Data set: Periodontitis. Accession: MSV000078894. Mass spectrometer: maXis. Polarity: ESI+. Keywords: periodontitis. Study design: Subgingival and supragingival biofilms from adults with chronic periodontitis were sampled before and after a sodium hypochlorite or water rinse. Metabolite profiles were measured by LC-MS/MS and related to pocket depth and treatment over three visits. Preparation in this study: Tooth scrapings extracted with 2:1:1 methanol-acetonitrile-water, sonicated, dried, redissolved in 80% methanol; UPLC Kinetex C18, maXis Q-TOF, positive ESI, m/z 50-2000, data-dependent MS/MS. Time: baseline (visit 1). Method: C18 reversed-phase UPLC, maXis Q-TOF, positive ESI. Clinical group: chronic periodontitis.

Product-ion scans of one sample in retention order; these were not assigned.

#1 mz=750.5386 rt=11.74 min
497.3069   1.00
498.3089   0.83
750.5407   0.72
746.6061   0.49
184.0729   0.48
710.3513   0.47
709.3775   0.44
127.0407   0.41
747.5153   0.41
748.5110   0.41
748.5651   0.41
610.5021   0.37
97.0327   0.35
392.3018   0.34
711.3741   0.30
243.0885   0.29
469.2654   0.28
389.3015   0.28

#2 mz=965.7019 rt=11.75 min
965.7034   1.00
655.4934   0.23
963.6735   0.16
683.4510   0.13
963.6032   0.12
335.2187   0.11
333.2065   0.11
653.4757   0.09
684.4430   0.09
657.4996   0.08
962.6569   0.07
455.3236   0.07
961.6782   0.07
351.2255   0.07
673.4904   0.06
656.4931   0.06
782.1841   0.06
825.5536   0.06

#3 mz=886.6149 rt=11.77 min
886.6127   1.00
779.5688   0.23
753.5319   0.21
780.5554   0.16
497.3034   0.15
466.5374   0.10
884.5858   0.10
884.6525   0.10
218.9209   0.09
473.1038   0.08
243.1587   0.08
819.5886   0.08
754.5663   0.08
875.5576   0.07
471.1165   0.07
668.9225   0.07
883.1710   0.07
342.3066   0.07

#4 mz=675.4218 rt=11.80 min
675.4223   1.00
673.4941   0.36
672.4602   0.10
540.2935   0.08
516.3480   0.08
547.7292   0.06
432.7804   0.06
673.2979   0.05
673.3349   0.05
589.4482   0.05
672.3078   0.05
335.2136   0.04
515.3739   0.04
539.3055   0.04
339.2877   0.04

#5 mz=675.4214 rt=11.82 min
675.4236   1.00
673.4940   0.22
335.2159   0.09
419.1801   0.05
541.3492   0.04
539.2928   0.04
545.3768   0.04
515.3702   0.04
328.0846   0.04
673.6104   0.04
672.3379   0.03
672.5004   0.03
413.1564   0.03
336.2224   0.03
493.3795   0.03
673.3207   0.03
501.3684   0.03
172.1032   0.03

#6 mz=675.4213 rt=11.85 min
675.4228   1.00
673.4942   0.40
673.3358   0.08
336.2218   0.08
540.3010   0.07
335.2200   0.06
565.7327   0.06
541.3425   0.06
562.4154   0.05
617.5161   0.05
672.4742   0.05
340.2874   0.05
184.0768   0.04
339.2852   0.04
501.3508   0.04
672.3236   0.04
539.3027   0.04
266.2812   0.04

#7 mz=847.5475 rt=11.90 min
779.5645   1.00
780.5667   0.57
845.5925   0.36
497.3100   0.23
781.5762   0.21
844.5859   0.19
845.0773   0.13
782.5536   0.08
318.1959   0.07
301.2098   0.06
843.5640   0.06
498.3166   0.06
239.2419   0.05
780.6890   0.05
563.3177   0.05
259.0788   0.05
783.5737   0.05
802.5502   0.05

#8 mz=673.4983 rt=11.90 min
673.4994   1.00
221.1185   0.10
670.4379   0.09
670.4881   0.08
336.2215   0.08
311.2459   0.07
671.4694   0.07
392.2523   0.06
671.6287   0.06
671.5458   0.05

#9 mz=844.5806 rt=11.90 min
779.5665   1.00
780.5634   0.43
841.5719   0.16
779.6637   0.15
781.5729   0.13
497.3029   0.08
842.5665   0.07
830.7761   0.07
801.5367   0.06
841.6766   0.04
498.3181   0.04

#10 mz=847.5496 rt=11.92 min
779.5630   1.00
780.5717   0.64
845.5948   0.32
497.3094   0.30
844.5786   0.25
523.3242   0.22
781.5742   0.20
498.3177   0.15
782.5889   0.08
845.0814   0.08
843.5872   0.06
779.7068   0.06
563.3446   0.05
561.3572   0.05
341.2598   0.04
847.5538   0.04
499.3062   0.04
826.5275   0.04

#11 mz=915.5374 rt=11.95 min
779.5654   1.00
780.5682   0.30
913.7480   0.19
911.7143   0.13
912.7383   0.12
781.5740   0.10
497.3170   0.10
782.5901   0.09
123.0934   0.09
418.2621   0.08
523.3309   0.08
475.3497   0.07
913.6693   0.06
911.5840   0.06
335.2255   0.06
778.5923   0.05

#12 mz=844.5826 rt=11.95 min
779.5670   1.00
780.5684   0.67
844.5845   0.26
781.5768   0.17
802.5587   0.14
801.5472   0.10
842.6372   0.09
841.5660   0.09
523.3347   0.08
841.3101   0.07
497.3132   0.07
806.2715   0.07
761.2357   0.06
194.1448   0.06
805.8424   0.06
537.3126   0.05
842.5534   0.04

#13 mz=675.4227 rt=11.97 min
675.4246   1.00
673.5011   0.11
541.3566   0.02
335.2177   0.02
135.0794   0.02
263.1266   0.02
673.5856   0.01
419.1901   0.01
654.4553   0.01
573.4368   0.01
672.5163   0.01
391.2387   0.01
420.1933   0.01
285.2399   0.01
565.8264   0.01
595.7405   0.01
533.3783   0.01
129.0542   0.01

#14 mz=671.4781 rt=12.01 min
669.9646   1.00
669.4539   0.88
335.2207   0.71
668.6290   0.45
415.2362   0.41
283.2663   0.36
541.3368   0.36
669.5155   0.34
653.4213   0.29

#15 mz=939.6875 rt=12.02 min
939.6911   1.00
627.4568   0.28
629.4747   0.19
937.6746   0.19
333.2127   0.17
683.4416   0.16
335.2207   0.13
628.4559   0.10
935.7318   0.09
773.5132   0.09
630.4736   0.08
642.5183   0.08
687.4821   0.08
135.1133   0.07
734.7263   0.07
781.5765   0.07
936.7062   0.07
936.6527   0.07

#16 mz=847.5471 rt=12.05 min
779.5660   1.00
780.5611   0.49
781.5750   0.26
497.3079   0.18
523.3160   0.16
498.3107   0.09
844.5860   0.09
299.0732   0.09
845.5896   0.09
782.6025   0.09
844.0900   0.07
845.0805   0.07
476.3327   0.06
843.6006   0.06
499.3051   0.05
525.3246   0.05
724.5847   0.05
475.3137   0.05

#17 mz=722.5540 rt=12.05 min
722.5547   1.00
352.2152   0.14
353.2378   0.11
184.0720   0.10
579.5179   0.10
720.5411   0.09
718.5196   0.09
686.4447   0.08
719.5276   0.08
719.5494   0.08
238.1571   0.08
685.4283   0.08
198.9826   0.07
351.2089   0.06
578.5182   0.06
370.3505   0.06
353.2086   0.05
129.9895   0.05

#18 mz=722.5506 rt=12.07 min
722.5526   1.00
353.2255   0.19
184.0753   0.15
685.4272   0.12
703.1752   0.07
524.8409   0.06
578.5406   0.06
240.1400   0.06
686.4316   0.06
296.8548   0.05
687.7255   0.05
125.1400   0.05
719.5374   0.05
352.2122   0.04
542.4720   0.04
164.0026   0.04
354.2354   0.04
560.5024   0.04

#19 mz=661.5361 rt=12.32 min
661.5355   1.00
547.2821   0.41
531.3262   0.26
514.3334   0.20
421.2656   0.19
529.2748   0.19
532.3303   0.18
172.1129   0.17
576.4596   0.16
646.3599   0.15
515.3228   0.15
658.5108   0.14
531.2783   0.13
513.3227   0.13
497.3042   0.11
516.3213   0.11
181.0795   0.10
350.2818   0.10

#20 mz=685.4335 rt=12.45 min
685.4368   1.00
683.5237   0.08
615.4982   0.07
339.2813   0.03
350.2472   0.03
617.5018   0.03
537.8652   0.03
413.2279   0.03
619.5117   0.03
547.4707   0.03
681.2805   0.03
348.9174   0.03
121.1035   0.02
129.9917   0.02
620.5273   0.02
682.4941   0.02
683.3959   0.02
219.2120   0.02

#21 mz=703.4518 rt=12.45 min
703.4520   1.00
279.2723   0.07
633.5558   0.06
634.7034   0.06
541.5331   0.06
184.0723   0.05
202.1614   0.05
226.9574   0.05
636.2508   0.05
419.1883   0.04
540.5327   0.04
439.2108   0.04
430.9008   0.03
563.5417   0.03
551.3260   0.03

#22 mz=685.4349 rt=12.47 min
685.4348   1.00
683.5223   0.05
617.5008   0.04
547.4648   0.04
619.5259   0.03
655.4611   0.03
313.2762   0.03
617.5389   0.03
615.4904   0.03
576.5363   0.03
287.1909   0.03
618.5379   0.03
616.4968   0.02
682.4654   0.02
133.0663   0.02
413.2356   0.02
682.5012   0.02
683.4339   0.02

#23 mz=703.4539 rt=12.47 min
703.4539   1.00
701.5581   0.11
701.4106   0.09
146.9814   0.07
158.9714   0.06
335.2273   0.06
699.4904   0.06
561.5261   0.05
184.0721   0.05
540.5094   0.05
635.5208   0.04

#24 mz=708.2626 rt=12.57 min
667.2390   1.00
669.2336   0.65
668.2393   0.64
651.2057   0.36
667.7394   0.25
708.2635   0.24
670.2319   0.23
668.7358   0.21
652.2071   0.17
653.2035   0.13
671.2202   0.09
611.1742   0.09
669.7365   0.08
383.0832   0.06
415.1089   0.05
299.0271   0.05
433.1194   0.05
654.2044   0.05

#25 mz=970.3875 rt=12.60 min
668.2362   1.00
667.2372   0.65
668.7393   0.64
667.7371   0.61
669.2344   0.35
669.7395   0.22
226.9547   0.10
304.3023   0.09
677.2272   0.07
430.9227   0.07
670.8071   0.07
668.3856   0.07
967.7162   0.07
676.7612   0.07
970.3892   0.07
671.8768   0.06
676.2328   0.06
717.1618   0.06

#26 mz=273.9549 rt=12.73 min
214.9185   1.00
232.9312   0.58
158.9278   0.31
250.9413   0.23
252.9667   0.16
186.9242   0.14
140.9162   0.12
261.9333   0.11
170.9279   0.10
270.8970   0.10
212.0169   0.10
176.9385   0.09
203.9348   0.09
194.9471   0.08
198.9333   0.08
234.9585   0.08
204.9342   0.08
217.9711   0.08

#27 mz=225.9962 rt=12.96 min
184.9697   1.00
174.9862   0.32
166.9595   0.30
207.9847   0.25
138.9647   0.22
156.9742   0.20
225.9938   0.13
200.9521   0.12
181.9561   0.12
193.9494   0.12
104.9604   0.11
182.9035   0.11
191.9420   0.11
148.9489   0.10
120.9574   0.10
116.9735   0.10
185.9703   0.09
186.9601   0.09

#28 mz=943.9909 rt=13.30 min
943.9924   1.00
821.1492   0.10
786.6100   0.07
758.9913   0.07
